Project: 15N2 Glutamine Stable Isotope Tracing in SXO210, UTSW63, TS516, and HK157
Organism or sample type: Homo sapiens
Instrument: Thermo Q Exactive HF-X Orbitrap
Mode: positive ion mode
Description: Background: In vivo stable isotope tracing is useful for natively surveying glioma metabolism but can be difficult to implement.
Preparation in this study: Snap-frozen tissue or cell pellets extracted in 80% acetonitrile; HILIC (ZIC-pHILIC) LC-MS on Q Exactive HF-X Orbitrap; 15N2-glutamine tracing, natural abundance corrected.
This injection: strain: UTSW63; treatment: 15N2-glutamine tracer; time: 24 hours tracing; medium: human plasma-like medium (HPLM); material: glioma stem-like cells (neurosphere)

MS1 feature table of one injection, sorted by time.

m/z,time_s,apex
172.115,276,4.4e4
338.883,276,4.2e4
672.404,276,4.0e4
116.107,276,3.4e4
224.819,277,8.4e4
102.055,277,5.2e4
160.096,277,3.7e4
112.086,278,1.7e5
112.895,278,1.7e5
158.030,278,4.3e4
193.133,278,3.0e4
180.101,278,3.0e4
322.908,278,2.9e4
97.065,278,2.6e4
254.222,278,2.6e4
188.200,279,1.5e5
208.117,279,7.5e4
170.096,279,5.4e4
249.106,279,4.9e4
628.379,279,4.2e4
94.065,279,3.1e4
93.021,279,3.0e4
270.154,279,2.7e4
325.153,279,2.7e4
224.821,281,1.1e5
172.118,281,9.9e4
205.063,281,7.4e4
304.898,281,4.6e4
76.039,281,4.3e4
174.003,281,4.0e4
236.072,281,3.9e4
98.060,281,3.5e4
291.154,281,3.2e4
223.080,281,2.8e4
164.091,282,9.4e4
142.116,282,5.9e4
277.190,282,3.4e4
100.039,282,3.0e4
118.061,282,2.8e4
239.148,282,2.8e4
403.178,282,2.6e4
276.179,283,1.3e5
212.175,283,1.2e5
246.093,283,7.7e4
132.065,283,7.6e4
222.083,283,6.0e4
224.119,283,5.2e4
253.043,283,4.6e4
93.044,283,3.4e4
319.053,283,2.7e4
139.050,284,3.7e5
266.079,284,3.5e5
115.063,284,2.2e5
178.122,284,1.8e5
335.173,284,1.5e5
186.123,284,1.1e5
443.222,284,7.4e4
162.058,284,7.1e4
329.074,284,4.0e4
345.048,284,3.3e4
208.020,284,2.4e4
121.039,285,3.2e5
116.143,285,6.3e4
166.107,285,6.3e4
166.072,285,4.8e4
114.892,285,4.2e4
150.076,285,4.1e4
302.055,285,4.0e4
151.096,285,4.0e4
650.391,285,3.5e4
149.059,285,3.1e4
232.061,285,3.0e4
107.085,285,2.9e4
238.092,285,2.5e4
298.026,286,1.4e5
465.204,286,1.1e5
367.030,286,5.3e4
383.004,286,5.2e4
503.161,286,4.4e4
211.136,286,3.7e4
355.984,286,2.5e4
351.056,286,2.4e4
123.011,286,2.4e4
280.168,288,3.2e5
185.164,288,1.3e5
186.221,288,8.8e4
85.076,288,6.4e4
455.183,288,5.6e4
487.186,288,5.2e4
525.141,288,4.6e4
237.115,288,3.7e4
306.071,288,3.2e4
222.056,289,6.7e4
281.163,289,5.2e4
245.149,289,4.5e4
267.131,289,3.9e4
285.123,289,3.6e4
381.049,289,2.9e4
268.132,289,2.9e4
248.035,290,4.3e4
291.048,290,4.2e4
314.145,290,3.2e4
275.074,291,3.7e4
74.060,292,2.3e5
72.044,292,3.2e4
706.535,292,2.6e4
289.039,292,2.6e4
305.013,293,3.3e4
97.065,293,2.4e4
85.039,295,4.2e4
156.990,295,2.7e4
140.068,296,3.7e4
269.017,297,5.1e4
246.889,297,4.4e4
197.967,297,3.4e4
132.101,298,2.7e5
156.042,298,6.5e4
251.053,298,6.3e4
262.110,298,4.3e4
184.056,298,3.0e4
158.092,298,2.9e4
159.027,299,3.7e5
175.001,299,2.6e5
130.166,299,6.2e4
338.883,299,5.1e4
109.076,299,4.5e4
189.990,299,2.9e4
167.091,299,2.9e4
244.932,299,2.8e4
110.060,299,2.7e4
335.027,299,2.7e4
100.021,300,7.8e4
205.046,300,7.1e4
130.150,300,4.1e4
205.964,300,3.4e4
130.161,302,2.1e5
130.162,302,1.6e5
130.132,302,1.4e5
264.195,302,3.0e4
264.859,302,2.7e4
235.079,303,4.7e4
252.048,303,3.5e4
218.138,304,2.8e5
208.934,304,5.9e4
131.156,304,3.0e4
160.096,304,2.9e4
193.133,304,2.8e4
240.206,305,2.6e4
94.065,305,2.4e4
271.073,306,3.2e5
157.169,306,1.8e5
130.167,306,6.6e4
96.927,306,4.6e4
236.017,306,3.7e4
206.066,306,2.9e4
153.138,306,2.9e4
95.060,307,2.4e5
96.921,307,1.6e5
157.108,307,1.1e5
212.032,307,2.7e4
171.112,309,4.4e5
210.133,309,4.1e5
153.063,309,3.0e5
130.186,309,1.3e5
80.948,309,1.0e5
231.083,309,8.3e4
130.151,309,5.9e4
98.096,309,2.9e4
209.101,309,2.9e4
139.122,310,8.9e4
320.872,310,4.3e4
308.232,310,2.4e4
229.154,311,2.0e5
241.127,311,6.5e4
155.154,311,4.4e4
228.006,311,2.8e4
153.090,311,2.5e4
263.109,312,4.7e5
265.138,312,1.2e5
279.083,312,7.5e4
115.086,312,7.2e4
199.163,312,4.6e4
88.050,313,1.6e5
148.096,313,7.0e4
232.060,313,2.7e4
78.955,314,4.0e5
128.107,316,5.1e4
127.123,316,3.2e4
250.179,316,3.1e4
139.075,316,3.0e4
196.094,317,1.3e5
156.101,317,8.9e4
132.987,317,7.0e4
222.148,317,4.2e4
174.112,317,3.4e4
116.107,317,3.1e4
212.068,317,3.0e4
171.112,318,3.1e5
250.079,318,5.8e4
266.052,318,5.0e4
267.050,318,3.2e4
159.112,318,2.4e4
113.047,319,3.2e5
114.044,319,5.4e4
82.945,319,4.0e4
251.123,319,3.4e4
241.203,319,2.4e4
236.163,320,3.4e4
148.960,320,3.3e4
425.136,320,3.2e4
228.097,320,2.8e4
251.076,320,2.6e4
157.133,322,2.9e5
178.035,322,3.2e4
163.933,322,2.9e4
322.908,322,2.9e4
113.047,323,2.4e5
234.917,323,3.0e4
337.145,324,7.6e4
315.164,324,2.7e4
72.044,324,2.5e4
170.123,324,2.4e4
78.955,325,4.2e5
180.087,326,7.9e4
202.069,326,4.4e4
72.081,326,2.6e4
290.883,326,2.4e4
122.081,327,3.9e5
94.929,327,3.4e5
130.122,327,4.1e4
80.954,327,3.3e4
218.043,327,3.2e4
165.086,329,1.8e5
146.925,329,8.1e4
164.091,329,7.4e4
146.081,329,7.1e4
76.075,329,6.3e4
206.027,329,2.8e4
187.068,329,2.7e4
204.993,329,2.4e4
129.138,329,2.3e4
158.153,330,3.1e5
153.063,330,2.1e5
127.072,330,1.1e5
134.081,330,8.1e4
166.107,330,5.8e4
169.037,330,5.7e4
129.065,330,3.5e4
73.076,330,2.8e4
184.144,331,4.5e5
432.084,331,3.0e4
175.044,331,2.9e4
134.026,332,1.7e5
213.122,332,7.7e4
105.070,332,4.8e4
170.132,332,4.6e4
107.049,333,9.9e4
149.059,333,8.4e4
266.015,333,5.2e4
170.169,333,4.9e4
308.025,333,3.6e4
226.023,334,3.3e5
125.107,334,1.3e5
241.997,334,7.9e4
170.133,334,6.6e4
292.052,334,3.9e4
167.083,334,3.9e4
331.986,334,3.5e4
137.132,336,1.4e5
131.049,336,1.1e5
270.058,336,4.2e4
225.042,336,3.4e4
371.979,336,3.2e4
311.000,336,2.6e4
193.133,336,2.5e4
78.956,337,3.5e5
106.086,337,2.0e5
184.919,337,1.3e5
456.123,337,1.1e5
306.856,337,4.4e4
75.100,337,2.5e4
204.176,338,3.4e5
204.116,338,3.4e5
291.069,338,1.2e5
242.078,338,9.8e4
74.060,338,6.4e4
228.231,338,5.9e4
316.079,338,4.2e4
145.049,339,8.0e4
87.093,340,1.9e5
162.899,340,1.2e5
123.079,340,8.1e4
98.918,340,7.5e4
126.054,340,6.8e4
252.170,340,5.7e4
146.117,340,4.9e4
103.086,340,3.6e4
226.104,341,2.2e5
137.045,341,2.1e5
192.039,341,1.9e5
136.940,341,1.8e5
144.101,341,1.5e5
119.083,341,1.4e5
94.045,341,1.4e5
176.875,341,1.2e5
205.120,341,1.2e5
112.095,341,8.2e4
170.170,341,7.8e4
202.969,341,7.6e4
192.110,341,7.1e4
300.858,341,6.8e4
77.621,341,6.5e4
172.115,341,6.2e4
168.945,341,5.9e4
255.118,341,5.8e4
465.141,341,5.0e4
77.576,341,4.8e4
274.273,341,4.3e4
138.938,341,3.6e4
98.060,341,3.3e4
140.001,343,3.5e5
176.065,343,2.9e5
177.134,343,2.8e5
143.117,343,2.7e5
257.146,343,2.6e5
307.042,343,1.8e5
162.075,343,7.4e4
258.068,343,6.8e4
300.861,343,6.7e4
86.111,343,6.4e4
169.133,343,5.6e4
77.632,343,5.5e4
302.036,343,4.4e4
419.314,343,4.3e4
223.080,343,4.2e4
87.099,344,2.3e5
224.820,344,2.1e5
114.073,344,2.1e5
132.104,344,1.7e5
132.073,344,1.4e5
222.083,344,7.5e4
236.073,344,6.1e4
102.034,344,5.3e4
124.039,344,5.0e4
258.073,345,2.4e5
202.107,345,2.3e5
90.055,345,1.3e5
105.042,345,9.4e4
296.028,345,8.0e4
171.125,345,7.7e4
280.054,346,3.9e5
115.123,346,2.6e5
184.096,346,8.3e4
224.822,346,7.1e4
118.069,346,6.9e4
96.927,346,6.7e4
206.027,346,6.5e4
155.053,346,5.8e4
365.032,346,4.9e4
78.955,347,4.7e5
245.095,347,9.4e4
128.143,347,3.5e4
170.133,348,1.0e5
200.893,348,9.0e4
170.133,348,8.4e4
266.922,348,3.6e4
170.116,348,2.8e4
157.108,350,1.3e5
266.865,350,1.0e5
262.981,350,7.7e4
316.079,350,4.8e4
98.919,350,3.2e4
218.942,350,3.2e4
373.097,350,2.5e4
117.102,351,1.7e5
250.891,351,8.8e4
170.131,351,6.8e4
344.979,351,4.5e4
290.883,351,4.3e4
282.839,351,3.7e4
372.829,351,3.5e4
758.566,351,2.6e4
211.995,352,1.1e5
262.977,352,8.3e4
222.004,352,8.2e4
227.969,352,5.7e4
269.896,352,3.5e4
322.831,352,3.3e4
170.135,352,3.3e4
286.995,352,2.9e4
226.179,352,2.7e4
159.112,352,2.6e4
403.179,352,2.4e4
82.945,352,2.3e4
164.091,353,1.0e5
285.870,353,3.4e4
170.124,354,4.9e4
335.868,354,3.1e4
175.045,354,2.9e4
345.883,354,2.6e4
